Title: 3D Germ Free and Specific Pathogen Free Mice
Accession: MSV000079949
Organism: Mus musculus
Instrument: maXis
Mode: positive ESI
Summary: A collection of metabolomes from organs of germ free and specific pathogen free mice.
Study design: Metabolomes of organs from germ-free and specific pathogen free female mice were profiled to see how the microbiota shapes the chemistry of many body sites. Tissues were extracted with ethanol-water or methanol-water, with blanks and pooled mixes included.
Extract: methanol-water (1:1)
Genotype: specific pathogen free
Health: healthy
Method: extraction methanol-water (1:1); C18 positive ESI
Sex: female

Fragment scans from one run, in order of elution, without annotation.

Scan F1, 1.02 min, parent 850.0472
m/z = 245.1030, 271.9674, 362.1583, 401.2340, 521.1856, 526.0071, 528.0059, 560.9958, 590.9630, 593.1928, 594.7528, 656.3799, 673.0205, 677.2610, 696.2696, 791.9209, 807.9976, 809.0005
Abundance = 150, 124, 96, 110, 108, 101, 136, 98, 129, 138, 169, 122, 155, 103, 110, 138, 1000, 283

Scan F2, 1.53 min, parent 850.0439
m/z = 359.1307, 464.9132, 522.8522, 544.1230, 560.7180, 576.6023, 604.1458, 664.8303, 670.9282, 673.0151, 735.9221, 740.3398, 761.9299, 807.3563, 807.9969, 808.9923, 811.0432, 850.0421
Abundance = 89, 103, 70, 97, 82, 118, 132, 115, 78, 93, 93, 70, 80, 76, 1000, 223, 122, 173

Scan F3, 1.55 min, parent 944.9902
m/z = 323.9382, 598.2239, 626.6511, 643.0742, 690.9921, 697.7861, 744.6948, 759.9174, 768.4514, 786.9276, 787.9484, 812.9351, 823.8508, 827.9153, 840.9730, 882.0634, 941.5036, 944.9922
Abundance = 434, 424, 495, 455, 424, 565, 424, 828, 495, 424, 424, 475, 677, 444, 586, 545, 475, 1000

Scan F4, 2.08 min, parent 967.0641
m/z = 159.0276, 185.0820, 382.0535, 496.7591, 556.2360, 572.7231, 588.5054, 672.0817, 683.2123, 687.2086, 709.6081, 728.9870, 778.7679, 804.6977, 922.0099, 923.0237, 924.0006, 946.7987
Abundance = 96, 84, 122, 102, 110, 86, 92, 91, 104, 81, 88, 94, 84, 97, 1000, 209, 81, 84

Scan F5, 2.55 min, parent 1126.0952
m/z = 48.9189, 51.0091, 146.0611, 147.1004, 188.0736, 189.0703, 189.0895, 195.0896, 205.1004, 206.1031, 313.1566, 463.1915, 511.0783, 578.1926, 771.5565, 920.2397, 922.0087, 923.0381
Abundance = 104, 148, 131, 109, 680, 104, 115, 168, 1000, 156, 154, 168, 127, 111, 100, 100, 209, 143

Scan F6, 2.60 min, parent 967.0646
m/z = 176.9973, 216.1086, 249.0647, 319.0870, 339.1496, 441.1495, 467.2260, 550.2559, 604.9909, 643.4568, 656.5372, 692.0737, 712.6242, 774.4745, 887.1237, 919.6487, 922.0120, 923.0090
Abundance = 128, 118, 116, 138, 118, 118, 118, 175, 128, 214, 153, 116, 163, 128, 167, 222, 1000, 342

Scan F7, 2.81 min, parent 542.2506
m/z = 101.0841, 110.0745, 129.1072, 136.0797, 178.0923, 203.1279, 223.1089, 224.1140, 227.1756, 229.1002, 235.1483, 251.1012, 263.1398, 297.1570, 366.1191, 405.1894, 421.2531, 498.4841
Abundance = 156, 158, 229, 229, 178, 202, 1000, 193, 156, 160, 293, 444, 184, 164, 338, 173, 173, 249

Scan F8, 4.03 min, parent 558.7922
m/z = 86.1060, 101.0754, 136.0793, 147.1155, 159.1014, 173.1328, 183.1140, 186.1345, 201.1265, 229.1224, 244.1342, 265.1556, 314.1717, 315.1766, 316.1534, 328.1789, 331.2329, 428.2551
Abundance = 368, 225, 294, 203, 223, 199, 201, 244, 1000, 450, 210, 273, 349, 320, 258, 394, 260, 286

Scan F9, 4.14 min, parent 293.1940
m/z = 86.1034, 111.0651, 117.0315, 132.0211, 189.0819, 193.1253, 194.0896, 196.0430, 202.1294, 207.1344, 212.0967, 213.0985, 230.1072, 231.1106, 239.1065, 248.1182, 249.1185, 278.1882
Abundance = 109, 128, 115, 128, 144, 170, 532, 115, 142, 170, 635, 142, 1000, 164, 205, 504, 141, 130

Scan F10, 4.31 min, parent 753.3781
m/z = 86.1053, 187.1113, 215.1052, 219.0788, 243.1434, 355.2719, 415.2190, 416.2166, 426.2280, 469.7126, 492.2412, 528.2914, 562.2670, 571.2727, 581.2794, 623.3770, 750.3063, 751.4084
Abundance = 365, 255, 231, 189, 186, 197, 1000, 585, 189, 234, 189, 218, 189, 194, 192, 318, 202, 283

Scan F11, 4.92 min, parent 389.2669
m/z = 93.0837, 108.0940, 111.0861, 113.0704, 119.0962, 133.1151, 144.0427, 144.9506, 149.0278, 159.1329, 161.1351, 167.0396, 169.0701, 211.0425, 225.1668, 247.1640, 280.1312, 298.1928
Abundance = 158, 145, 135, 158, 163, 137, 137, 132, 1000, 156, 145, 156, 145, 132, 126, 132, 135, 132

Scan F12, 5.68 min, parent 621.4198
m/z = 87.9633, 120.0875, 171.1077, 193.0433, 216.9658, 228.1865, 232.9613, 234.1220, 310.8604, 327.1733, 334.0078, 337.2708, 347.2921, 461.0765, 463.7781, 561.2567, 607.3589, 621.4180
Abundance = 140, 235, 140, 129, 167, 125, 158, 134, 129, 138, 143, 127, 151, 151, 149, 129, 145, 1000

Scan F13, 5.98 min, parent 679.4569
m/z = 105.0796, 120.0863, 142.9439, 143.0900, 155.1215, 234.1736, 277.0720, 324.1814, 356.1832, 359.2397, 413.2275, 451.0157, 453.0189, 489.1504, 494.1574, 642.4388, 649.4056, 679.4597
Abundance = 123, 81, 84, 81, 77, 87, 93, 148, 80, 90, 83, 90, 78, 101, 93, 104, 86, 1000

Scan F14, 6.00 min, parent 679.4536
m/z = 86.1034, 149.1008, 228.9708, 229.1242, 249.1651, 265.1751, 286.2088, 317.1831, 331.2089, 331.6902, 340.2047, 463.2257, 534.1392, 604.0916, 610.8478, 662.3770, 677.3586, 679.4606
Abundance = 88, 94, 91, 90, 119, 98, 110, 93, 102, 91, 96, 94, 102, 90, 96, 132, 111, 1000

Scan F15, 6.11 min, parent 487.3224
m/z = 120.1005, 145.1062, 157.0984, 187.0668, 193.1565, 197.0491, 204.1121, 205.1363, 273.0336, 281.0668, 285.2479, 300.9245, 302.1498, 319.9150, 407.2206, 416.2556, 435.2698, 487.3223
Abundance = 98, 102, 90, 112, 96, 87, 133, 87, 105, 99, 95, 91, 91, 96, 109, 91, 93, 1000

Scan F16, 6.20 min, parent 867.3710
m/z = 244.1142, 260.1367, 263.1849, 318.1787, 355.2534, 405.9419, 415.2138, 425.4840, 437.1956, 439.7186, 447.1443, 453.1659, 454.1690, 455.1664, 456.2023, 508.9952, 565.1699, 670.3924
Abundance = 22, 20, 21, 23, 21, 26, 29, 26, 46, 21, 21, 1000, 353, 138, 23, 21, 22, 22

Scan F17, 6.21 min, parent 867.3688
m/z = 148.0808, 181.2218, 298.2134, 355.3322, 385.2190, 409.0479, 419.1036, 422.6638, 437.1973, 453.1676, 453.2665, 454.1705, 455.1660, 456.1715, 470.2561, 476.2757, 486.1787, 551.1145
Abundance = 18, 21, 21, 21, 19, 17, 18, 19, 53, 1000, 19, 282, 116, 28, 19, 20, 19, 19

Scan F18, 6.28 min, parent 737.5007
m/z = 164.9319, 184.0773, 226.1521, 279.1837, 283.1501, 293.2260, 323.2621, 358.0990, 422.2346, 430.2083, 437.2011, 478.2253, 478.8384, 529.0016, 531.2095, 641.2754, 734.5687, 737.5013
Abundance = 139, 122, 135, 126, 122, 116, 118, 132, 120, 143, 124, 135, 137, 147, 116, 122, 151, 1000

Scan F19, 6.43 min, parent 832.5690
m/z = 198.0549, 217.1502, 248.1496, 299.2576, 300.2605, 357.2819, 422.2649, 423.2614, 437.1909, 438.1960, 439.2020, 440.2766, 441.2813, 443.2146, 521.4031, 530.9742, 607.2571, 619.9096
Abundance = 116, 73, 71, 632, 94, 80, 370, 123, 692, 209, 137, 1000, 242, 75, 72, 73, 82, 72

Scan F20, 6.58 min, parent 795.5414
m/z = 181.0827, 184.0720, 191.0187, 234.8372, 409.3535, 413.1266, 415.1087, 466.3629, 473.2032, 474.2060, 481.3125, 513.1927, 514.7521, 609.1346, 617.3138, 671.2628, 739.3339, 795.5402
Abundance = 138, 217, 113, 109, 140, 117, 115, 115, 376, 109, 109, 136, 115, 123, 134, 127, 136, 1000

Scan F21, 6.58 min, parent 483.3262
m/z = 86.1035, 104.1136, 119.0984, 125.0028, 135.1253, 155.0695, 173.0276, 184.0756, 185.0793, 211.2042, 251.1333, 254.2140, 309.9113, 311.2565, 335.1473, 335.6700, 385.6873, 388.2721
Abundance = 176, 192, 147, 220, 136, 115, 113, 1000, 180, 126, 119, 134, 130, 533, 226, 123, 134, 119

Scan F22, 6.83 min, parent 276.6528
m/z = 46.0759, 56.0606, 82.0991, 95.0948, 104.1146, 112.9985, 116.9927, 117.0766, 125.0093, 129.0800, 139.1185, 149.0273, 162.9492, 167.0317, 204.0964, 205.1135, 224.1263, 258.0408
Abundance = 108, 119, 107, 115, 100, 98, 100, 246, 125, 102, 100, 1000, 202, 102, 124, 102, 270, 112

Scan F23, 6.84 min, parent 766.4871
m/z = 80.0003, 86.1071, 104.1142, 106.1233, 162.0648, 377.1771, 459.2444, 496.3412, 515.3182, 518.2437, 518.3200, 518.3842, 519.3240, 520.3249, 624.7111, 762.9799, 763.4877, 763.9718
Abundance = 69, 76, 388, 72, 67, 64, 200, 124, 122, 69, 1000, 124, 432, 74, 64, 131, 83, 89

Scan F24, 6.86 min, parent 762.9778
m/z = 104.1136, 184.0767, 298.2029, 387.2150, 455.2470, 459.2445, 481.3279, 496.3421, 515.3247, 515.8167, 518.3198, 519.3248, 520.3095, 629.4254, 643.8804, 688.1884, 744.4338, 762.9692
Abundance = 307, 188, 115, 97, 104, 160, 101, 168, 141, 132, 1000, 199, 114, 101, 97, 97, 101, 220

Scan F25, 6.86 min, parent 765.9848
m/z = 104.0633, 104.1144, 126.0985, 208.1072, 221.1461, 289.1285, 460.2519, 494.2810, 496.3330, 515.8060, 516.3224, 518.3179, 519.3212, 545.3533, 648.5749, 732.2968, 763.4529, 763.6092
Abundance = 103, 125, 119, 111, 113, 105, 105, 117, 325, 119, 105, 1000, 605, 111, 107, 105, 125, 136

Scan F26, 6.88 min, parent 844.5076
m/z = 104.1141, 117.0980, 120.0868, 189.1003, 208.1359, 233.1753, 283.1667, 459.2459, 460.2544, 486.2572, 496.3327, 518.3201, 518.4056, 518.4521, 519.3242, 520.3256, 522.3882, 830.3873
Abundance = 575, 197, 203, 194, 158, 172, 164, 333, 175, 164, 183, 1000, 200, 161, 378, 158, 158, 164

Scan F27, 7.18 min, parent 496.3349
m/z = 50.0372, 98.9947, 104.1123, 125.0055, 131.0772, 135.0045, 182.8522, 184.0770, 190.1231, 217.1237, 231.0629, 258.1526, 276.1595, 322.1608, 392.2734, 398.1933, 475.8112, 496.3315
Abundance = 141, 148, 287, 238, 148, 143, 155, 1000, 150, 155, 141, 155, 141, 276, 143, 166, 150, 245

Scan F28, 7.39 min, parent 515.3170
m/z = 111.1217, 117.0810, 176.9948, 205.1243, 217.1589, 229.2416, 235.1357, 242.2914, 251.0391, 279.2036, 281.1258, 327.2810, 361.2355, 363.1649, 386.1870, 388.7382, 453.3405, 515.3195
Abundance = 104, 123, 104, 106, 102, 104, 96, 113, 125, 104, 98, 117, 127, 106, 119, 123, 106, 1000

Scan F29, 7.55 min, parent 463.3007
m/z = 95.0943, 120.0895, 149.0789, 155.0114, 169.0518, 183.0485, 217.9827, 223.1072, 243.1243, 258.1781, 275.1527, 294.3148, 297.1396, 312.2389, 325.2593, 337.2813, 337.6648, 463.2992
Abundance = 100, 81, 88, 84, 88, 87, 87, 80, 83, 91, 91, 134, 81, 80, 77, 121, 103, 1000

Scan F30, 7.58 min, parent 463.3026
m/z = 79.0662, 127.0399, 140.0744, 145.1109, 149.0717, 156.0789, 183.0512, 187.1020, 201.1298, 203.1816, 294.3127, 310.2051, 312.3866, 319.1544, 322.1337, 401.2694, 461.2612, 463.3015
Abundance = 129, 173, 129, 100, 97, 111, 117, 117, 104, 99, 150, 129, 133, 109, 104, 114, 255, 1000

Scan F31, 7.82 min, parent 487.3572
m/z = 91.0620, 119.0940, 158.9399, 176.0941, 190.0665, 193.0847, 244.1359, 255.1625, 258.1591, 291.1317, 292.1310, 313.2692, 314.2727, 336.1618, 355.2534, 371.2518, 485.3747, 487.3605
Abundance = 225, 120, 118, 154, 147, 127, 131, 151, 149, 399, 131, 127, 143, 145, 134, 120, 122, 1000

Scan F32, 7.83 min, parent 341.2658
m/z = 93.0818, 95.0926, 115.9888, 123.0878, 136.9328, 139.0926, 151.1570, 185.1062, 205.1556, 213.1208, 239.1149, 274.9583, 283.2838, 296.2837, 300.1282, 308.0347, 311.3089, 341.2656
Abundance = 99, 58, 83, 67, 105, 58, 64, 64, 77, 89, 63, 60, 64, 75, 58, 72, 63, 1000

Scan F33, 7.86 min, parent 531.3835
m/z = 133.1265, 134.9912, 189.0757, 193.0238, 195.0095, 200.8620, 207.1391, 211.0337, 212.1382, 220.1422, 233.1373, 245.1369, 321.2388, 341.3029, 418.2145, 443.2435, 474.2759, 531.3868
Abundance = 113, 105, 98, 196, 111, 113, 98, 98, 104, 120, 105, 105, 115, 118, 100, 107, 111, 1000

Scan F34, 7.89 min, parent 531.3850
m/z = 95.0926, 116.0744, 142.9544, 155.0199, 157.0509, 210.1135, 226.1430, 230.9662, 236.1120, 241.1972, 246.1338, 262.1442, 333.2776, 408.3965, 413.2232, 467.3332, 489.0181, 531.3845
Abundance = 93, 93, 101, 87, 107, 88, 110, 83, 85, 85, 82, 87, 85, 93, 96, 87, 94, 1000

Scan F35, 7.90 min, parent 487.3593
m/z = 85.0388, 142.9425, 163.1497, 193.0154, 221.2258, 259.2043, 272.2555, 275.1991, 284.0303, 284.1844, 320.0818, 326.2746, 347.2508, 381.2687, 383.2158, 429.3755, 485.2580, 487.3603
Abundance = 78, 61, 68, 63, 69, 75, 69, 84, 64, 69, 93, 66, 69, 64, 73, 83, 64, 1000

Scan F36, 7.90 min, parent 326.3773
m/z = 82.0343, 94.0816, 98.9947, 131.0954, 135.1245, 149.0643, 153.0611, 174.1264, 184.2040, 184.2336, 186.2235, 187.2265, 207.0846, 246.2304, 247.2515, 249.8903, 309.2779, 326.3752
Abundance = 107, 119, 138, 138, 136, 100, 119, 129, 121, 121, 1000, 141, 126, 114, 107, 100, 133, 798

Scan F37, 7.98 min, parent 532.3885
m/z = 87.0670, 99.0877, 101.1061, 108.0937, 117.0964, 162.1156, 175.1323, 210.1943, 215.1629, 233.1785, 264.1622, 290.2052, 293.2022, 351.2073, 360.2238, 377.2083, 433.7491, 532.3834
Abundance = 261, 261, 276, 291, 445, 329, 376, 287, 264, 399, 578, 410, 257, 268, 276, 253, 287, 1000

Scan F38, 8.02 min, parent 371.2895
m/z = 86.0500, 95.0953, 107.0942, 109.1087, 119.0919, 134.1031, 136.1171, 137.1052, 153.1375, 164.1125, 182.1203, 182.1435, 276.1399, 311.2145, 324.3271, 325.3286, 369.3850, 369.4316
Abundance = 102, 188, 112, 384, 112, 190, 315, 123, 117, 197, 129, 114, 106, 112, 1000, 397, 121, 248

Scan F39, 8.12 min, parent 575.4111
m/z = 125.0271, 134.9859, 142.9520, 213.8293, 227.1425, 251.0920, 258.8876, 307.0550, 327.2448, 387.1561, 402.1736, 414.1004, 455.2891, 467.2428, 516.3273, 517.2440, 531.5142, 575.4103
Abundance = 122, 140, 133, 122, 135, 111, 124, 122, 111, 160, 142, 120, 129, 117, 306, 131, 135, 1000

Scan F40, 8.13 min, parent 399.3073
m/z = 109.1068, 123.0886, 129.0754, 139.0815, 187.1496, 213.0598, 217.9680, 282.9592, 283.2870, 285.1060, 285.1416, 296.2918, 297.2883, 315.3022, 324.2097, 341.1841, 397.2338, 399.3067
Abundance = 104, 120, 114, 143, 104, 103, 103, 104, 99, 116, 118, 106, 99, 122, 110, 106, 277, 1000

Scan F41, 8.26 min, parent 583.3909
m/z = 117.0960, 145.0905, 146.1111, 157.1182, 215.1599, 299.1373, 301.1390, 313.1939, 339.2877, 340.2896, 389.2433, 409.3286, 483.2548, 545.3302, 546.3210, 580.3750, 581.3369, 583.3925
Abundance = 285, 285, 111, 108, 167, 126, 223, 178, 1000, 358, 213, 157, 108, 151, 123, 126, 129, 268

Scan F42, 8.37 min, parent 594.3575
m/z = 99.0046, 136.0806, 190.0528, 233.0342, 291.2279, 321.1426, 326.1563, 334.1565, 340.2133, 381.6921, 400.2278, 455.9895, 496.2142, 512.3583, 513.3508, 534.3388, 535.3421, 594.3654
Abundance = 153, 226, 134, 153, 140, 149, 143, 132, 172, 160, 140, 153, 132, 132, 153, 1000, 243, 325

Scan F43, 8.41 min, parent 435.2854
m/z = 85.1122, 86.0776, 91.0659, 95.0926, 113.0069, 123.1231, 131.0203, 135.1246, 149.1032, 169.0291, 203.8707, 229.1963, 253.2038, 264.1563, 327.2126, 336.2965, 393.2937, 433.3173
Abundance = 134, 119, 112, 195, 1000, 123, 115, 139, 121, 459, 119, 113, 121, 152, 117, 113, 125, 126

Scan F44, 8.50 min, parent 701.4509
m/z = 118.0702, 123.0834, 177.0554, 300.2315, 369.2833, 373.2112, 373.2708, 374.2131, 397.1823, 407.2043, 423.1935, 465.2556, 518.4927, 635.9753, 638.4118, 639.4236, 698.4347, 699.4435
Abundance = 111, 106, 97, 97, 126, 1000, 140, 410, 94, 115, 93, 99, 99, 106, 220, 93, 428, 284

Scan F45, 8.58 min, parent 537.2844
m/z = 177.1427, 213.1643, 345.2129, 391.7104, 422.2485, 435.2542, 437.2715, 438.2643, 464.2549, 465.3051, 509.2860, 510.2944, 511.2945, 522.2557, 523.2582, 534.3348, 535.3138, 537.2821
Abundance = 58, 59, 54, 67, 67, 55, 252, 69, 98, 55, 347, 125, 62, 83, 78, 90, 86, 1000

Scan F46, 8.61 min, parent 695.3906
m/z = 225.1486, 226.0324, 261.1441, 266.1436, 269.1452, 300.1729, 303.7999, 308.1881, 334.3416, 371.2131, 391.2927, 406.1939, 535.1776, 660.1580, 691.5009, 693.3907, 693.5015, 695.3925
Abundance = 142, 138, 104, 125, 102, 125, 104, 104, 179, 112, 104, 117, 108, 113, 119, 108, 117, 1000

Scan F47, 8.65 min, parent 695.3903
m/z = 145.1253, 269.0541, 281.1800, 301.1366, 321.1391, 325.1233, 326.2102, 337.1722, 343.2215, 413.2635, 414.2629, 416.1947, 476.1409, 607.3939, 635.4027, 635.4402, 692.3905, 695.3889
Abundance = 101, 84, 78, 78, 80, 76, 79, 83, 87, 123, 117, 103, 78, 95, 98, 93, 87, 1000

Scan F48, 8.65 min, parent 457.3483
m/z = 87.1059, 92.9227, 98.0635, 111.0924, 119.0918, 159.9715, 165.0935, 171.0790, 183.0916, 187.1157, 205.1255, 213.1818, 223.0925, 232.1641, 242.1769, 244.1980, 323.7520, 457.3487
Abundance = 35, 35, 27, 36, 35, 35, 72, 29, 32, 28, 38, 31, 31, 33, 28, 30, 35, 1000

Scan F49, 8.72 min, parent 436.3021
m/z = 113.0061, 123.1275, 134.1122, 140.0651, 167.1629, 169.0279, 171.1180, 191.1066, 205.1215, 245.1121, 252.1580, 296.1983, 303.2634, 321.2888, 324.1777, 325.1764, 380.2876, 436.3022
Abundance = 382, 69, 65, 74, 74, 87, 75, 65, 68, 67, 66, 105, 67, 67, 772, 109, 73, 1000

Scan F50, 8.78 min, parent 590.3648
m/z = 216.0984, 223.0986, 234.1500, 262.1462, 280.1562, 281.1557, 340.2130, 362.1603, 404.1734, 418.2236, 419.2248, 452.3399, 478.2365, 530.3410, 531.3488, 534.3392, 588.4038, 590.3650
Abundance = 81, 110, 168, 157, 273, 48, 67, 63, 53, 74, 106, 64, 83, 269, 177, 120, 55, 1000

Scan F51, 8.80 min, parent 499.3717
m/z = 89.0665, 107.0591, 157.0534, 162.1318, 163.1156, 185.0846, 198.0780, 216.0869, 217.9827, 219.1229, 234.1156, 236.1295, 254.1393, 255.1528, 274.1020, 328.2165, 341.2944, 390.1847
Abundance = 159, 238, 184, 175, 159, 161, 261, 238, 181, 166, 188, 1000, 231, 168, 256, 263, 172, 274

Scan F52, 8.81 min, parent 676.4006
m/z = 126.9525, 184.0812, 212.1642, 229.0970, 260.1656, 261.1588, 306.1721, 309.0822, 324.1839, 361.2807, 363.2859, 403.9017, 537.4818, 560.3094, 616.3788, 616.5154, 617.3868, 676.4022
Abundance = 147, 141, 176, 138, 279, 153, 222, 151, 157, 143, 178, 157, 143, 220, 373, 141, 214, 1000

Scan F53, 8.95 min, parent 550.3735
m/z = 87.0521, 200.1302, 215.1481, 228.8143, 235.1387, 276.1625, 277.1651, 295.1931, 350.8161, 355.0659, 378.2254, 385.1757, 392.2360, 446.2828, 534.3411, 548.3648, 548.4362, 550.3708
Abundance = 365, 138, 136, 124, 174, 135, 118, 149, 122, 174, 357, 124, 129, 160, 124, 149, 127, 1000

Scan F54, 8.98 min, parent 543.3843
m/z = 147.0786, 152.8645, 157.0136, 167.0729, 188.1530, 198.0883, 207.1019, 288.1019, 309.7607, 325.1376, 325.1913, 331.1112, 411.3223, 419.2620, 425.2462, 522.4564, 527.1104, 543.3846
Abundance = 100, 134, 117, 106, 161, 111, 109, 96, 108, 102, 104, 115, 102, 96, 121, 106, 147, 1000

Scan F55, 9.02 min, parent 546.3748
m/z = 225.0819, 234.1187, 257.1316, 258.1480, 261.1845, 276.1579, 299.2576, 322.1234, 325.1734, 364.1694, 376.3245, 378.2327, 434.2490, 435.2472, 511.2354, 544.2949, 544.3897, 546.3737
Abundance = 91, 63, 72, 83, 63, 121, 63, 113, 59, 76, 80, 79, 409, 59, 62, 61, 66, 1000

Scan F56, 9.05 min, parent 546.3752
m/z = 197.0859, 207.0690, 225.0748, 233.1100, 276.1665, 322.1282, 333.1979, 378.2253, 416.2335, 434.2498, 435.2511, 437.2158, 489.3217, 507.3223, 543.2902, 544.3001, 544.3586, 546.3738
Abundance = 135, 106, 271, 83, 86, 89, 86, 115, 119, 389, 165, 84, 71, 86, 131, 72, 100, 1000

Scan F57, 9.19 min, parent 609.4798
m/z = 133.0714, 197.0768, 244.1306, 244.1761, 278.1391, 280.1543, 291.1382, 308.1453, 310.8495, 323.1645, 327.2267, 328.2296, 329.2350, 365.1802, 436.2746, 496.2928, 548.3492, 607.3659
Abundance = 27, 38, 64, 30, 30, 53, 37, 42, 28, 45, 1000, 169, 48, 30, 33, 47, 104, 31

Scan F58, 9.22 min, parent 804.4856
m/z = 104.1181, 119.0918, 184.0766, 281.1400, 363.2898, 378.1855, 389.3026, 413.2732, 432.2368, 448.1830, 547.4196, 631.7814, 665.5769, 666.5991, 745.6274, 759.5222, 801.4908, 804.4842
Abundance = 131, 115, 386, 120, 118, 129, 127, 124, 129, 117, 120, 124, 171, 154, 113, 118, 118, 1000

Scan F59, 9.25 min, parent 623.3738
m/z = 109.0363, 115.0893, 129.1117, 179.0794, 194.0997, 221.0827, 237.1064, 239.0959, 308.1494, 340.1718, 348.1407, 374.2334, 374.2645, 391.2562, 421.2545, 437.2170, 563.3580, 623.3744
Abundance = 120, 117, 131, 140, 113, 164, 113, 171, 113, 209, 117, 122, 124, 156, 460, 137, 137, 1000

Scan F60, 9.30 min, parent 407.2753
m/z = 65.9161, 78.0199, 80.9578, 92.9840, 93.0760, 107.0941, 125.1405, 137.0096, 149.0547, 174.1056, 183.0267, 184.0800, 210.9846, 294.8757, 294.9508, 295.1513, 296.1606, 407.2749
Abundance = 137, 149, 182, 163, 135, 163, 140, 135, 161, 163, 173, 249, 147, 159, 149, 1000, 140, 692

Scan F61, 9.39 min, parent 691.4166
m/z = 82.9568, 115.0850, 127.0758, 220.2101, 231.2201, 233.2041, 269.1030, 279.1209, 280.1262, 323.2085, 389.1380, 429.2770, 446.1989, 447.2875, 458.1825, 545.3721, 673.5149, 691.4186
Abundance = 92, 85, 102, 82, 91, 80, 100, 117, 86, 93, 91, 103, 103, 91, 102, 90, 83, 1000

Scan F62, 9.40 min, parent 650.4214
m/z = 194.1910, 254.1030, 267.1760, 277.2043, 304.1509, 326.1598, 327.1695, 372.2266, 381.2961, 438.2816, 456.2934, 457.2910, 478.2808, 568.4225, 569.4171, 590.3961, 591.4097, 650.4217
Abundance = 167, 176, 160, 153, 236, 225, 223, 178, 164, 194, 487, 216, 162, 547, 354, 872, 354, 1000

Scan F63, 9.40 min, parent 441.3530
m/z = 113.0049, 113.1021, 118.0918, 125.0316, 161.1351, 167.0396, 173.1365, 200.0347, 214.0853, 229.0580, 241.1109, 255.2132, 279.1139, 289.2130, 301.2624, 328.1888, 425.2831, 441.3546
Abundance = 90, 87, 92, 110, 90, 124, 93, 95, 117, 110, 104, 126, 88, 109, 115, 151, 107, 1000

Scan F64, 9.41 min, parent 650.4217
m/z = 80.0697, 182.0840, 284.1499, 304.1522, 326.1572, 334.1601, 348.2277, 456.2983, 478.2746, 508.3974, 568.4195, 569.4230, 590.3995, 591.4073, 593.4053, 647.4308, 648.4276, 650.4166
Abundance = 89, 120, 270, 87, 93, 88, 88, 125, 106, 110, 306, 172, 376, 88, 125, 98, 88, 1000

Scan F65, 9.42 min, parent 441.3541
m/z = 123.0878, 123.1253, 135.0854, 143.0971, 145.1014, 159.0928, 175.1642, 256.1700, 263.1204, 279.0575, 310.2950, 317.3035, 337.1501, 380.3574, 423.2073, 423.3545, 439.2477, 441.3539
Abundance = 53, 61, 56, 64, 79, 65, 63, 78, 51, 57, 67, 53, 58, 55, 60, 59, 50, 1000

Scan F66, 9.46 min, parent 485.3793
m/z = 107.0282, 117.0702, 165.1361, 166.0749, 184.8926, 187.8641, 226.1371, 309.1207, 333.1724, 335.2874, 342.3124, 348.0330, 375.1955, 421.4668, 460.3701, 461.3791, 483.3451, 485.3792
Abundance = 61, 50, 54, 66, 105, 54, 51, 56, 56, 85, 48, 48, 105, 61, 111, 67, 101, 1000

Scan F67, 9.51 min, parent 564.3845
m/z = 218.1240, 258.1326, 259.1341, 310.3100, 338.1765, 352.2391, 370.2545, 371.2708, 392.2370, 452.2622, 482.3882, 483.4007, 504.3601, 504.4034, 504.4488, 505.3711, 561.3439, 564.3843
Abundance = 156, 227, 154, 161, 158, 186, 282, 195, 440, 227, 560, 179, 537, 170, 161, 280, 223, 1000

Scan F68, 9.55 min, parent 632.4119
m/z = 87.0543, 150.1317, 216.1408, 234.1507, 262.1487, 266.1367, 293.1711, 308.1498, 460.2675, 461.2793, 516.3249, 518.2621, 520.2884, 521.2938, 572.3931, 573.3926, 630.3978, 632.4120
Abundance = 58, 55, 73, 153, 97, 116, 231, 185, 91, 60, 63, 72, 103, 65, 215, 199, 253, 1000

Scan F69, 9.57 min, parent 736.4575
m/z = 121.1111, 139.0413, 184.0759, 185.0774, 217.0799, 233.0737, 281.9106, 438.2359, 482.3072, 543.3338, 594.4323, 595.4341, 654.4526, 676.4391, 677.4464, 707.5074, 732.4855, 736.4576
Abundance = 96, 114, 1000, 123, 104, 96, 90, 94, 130, 164, 211, 153, 348, 308, 115, 108, 160, 484

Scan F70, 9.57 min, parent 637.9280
m/z = 87.0561, 88.0579, 145.0984, 165.0953, 177.1190, 200.1277, 203.1319, 211.0979, 231.1476, 248.1370, 259.1630, 261.1724, 284.7278, 345.7230, 632.5564, 634.4141, 635.3724, 636.4033
Abundance = 666, 386, 402, 354, 354, 344, 762, 439, 428, 476, 391, 513, 386, 349, 381, 698, 630, 1000

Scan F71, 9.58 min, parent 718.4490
m/z = 175.1361, 185.0847, 186.1300, 199.1614, 251.1332, 332.1419, 389.2488, 427.2819, 442.3194, 447.3054, 448.2987, 563.3621, 636.7279, 658.4220, 659.4270, 716.4342, 716.4927, 718.4457
Abundance = 159, 100, 107, 94, 111, 110, 167, 104, 92, 137, 98, 114, 96, 185, 96, 179, 100, 1000

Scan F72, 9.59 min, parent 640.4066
m/z = 125.1403, 165.0979, 196.0737, 199.1221, 200.1268, 211.0988, 212.1037, 265.1072, 267.0883, 271.1159, 332.0270, 341.1702, 443.4740, 637.2697, 637.3926, 637.9221, 638.3976, 640.4111
Abundance = 112, 106, 107, 114, 294, 402, 165, 118, 112, 104, 104, 114, 104, 131, 1000, 126, 612, 724

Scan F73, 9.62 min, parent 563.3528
m/z = 78.9372, 121.1067, 151.0757, 169.0872, 179.0733, 187.0966, 197.0805, 215.1103, 312.0599, 320.1246, 391.2061, 394.2996, 412.2903, 435.9541, 503.3290, 504.3359, 561.3177, 563.3547
Abundance = 122, 116, 173, 122, 224, 122, 602, 139, 119, 112, 133, 114, 119, 114, 347, 255, 143, 1000

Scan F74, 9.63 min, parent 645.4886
m/z = 59.9332, 123.0503, 175.1352, 179.0713, 193.0928, 197.1048, 218.1530, 219.1759, 225.1077, 250.0758, 253.1121, 301.1415, 310.1700, 351.2034, 515.2118, 533.3163, 567.8807, 645.4876
Abundance = 107, 108, 116, 103, 166, 103, 105, 105, 115, 108, 120, 123, 112, 120, 110, 138, 107, 1000
